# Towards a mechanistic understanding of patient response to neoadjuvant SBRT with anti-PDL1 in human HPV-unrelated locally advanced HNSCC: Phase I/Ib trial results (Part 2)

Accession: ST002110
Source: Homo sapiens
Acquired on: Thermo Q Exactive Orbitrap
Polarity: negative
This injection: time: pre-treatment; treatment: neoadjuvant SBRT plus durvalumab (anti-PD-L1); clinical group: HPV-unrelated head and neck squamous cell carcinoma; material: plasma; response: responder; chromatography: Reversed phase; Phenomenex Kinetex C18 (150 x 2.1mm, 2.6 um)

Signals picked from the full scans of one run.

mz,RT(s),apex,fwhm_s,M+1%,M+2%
235.117,108,1.9e4,2,-,-
197.020,108,1.8e4,2,-,-
242.078,108,1.8e4,4,-,-
225.113,108,7.8e4,3,-,-
363.060,108,7.1e4,4,-,-
300.043,108,5.8e4,4,-,-
471.242,108,5.0e4,2,-,-
301.041,108,4.5e4,4,-,-
353.032,108,3.9e4,4,-,-
273.171,108,3.0e4,5,-,-
287.150,108,2.9e4,3,-,-
133.065,108,2.5e4,3,-,-
371.190,108,2.4e4,2,-,-
525.252,108,2.2e4,2,-,-
193.086,108,1.9e4,8,-,-
165.836,108,1.6e4,2,-,-
355.028,108,1.6e4,3,-,-
115.919,109,1.0e5,6,-,-
427.216,109,6.7e4,2,-,-
267.073,109,6.3e4,5,-,-
168.102,109,3.8e4,3,-,-
343.140,109,3.4e4,2,-,-
99.924,109,2.9e4,6,-,-
342.000,109,2.7e4,5,-,-
297.134,109,2.6e4,2,-,-
209.085,109,2.3e4,4,-,-
163.839,109,1.5e4,2,-,-
100.022,109,1.1e4,3,-,-
213.186,109,8.3e3,4,-,-
146.024,109,1.8e5,4,9,-
117.927,109,1.7e5,41,-,-
227.128,109,1.5e5,5,13,-
220.941,109,1.5e5,1,-,-
136.890,109,1.5e5,8,-,-
345.050,109,1.3e5,7,-,-
498.289,109,1.0e5,2,29,-
153.055,109,8.9e4,2,-,-
100.932,109,7.5e4,6,-,-
144.922,109,6.9e4,6,-,-
160.934,109,6.1e4,7,-,-
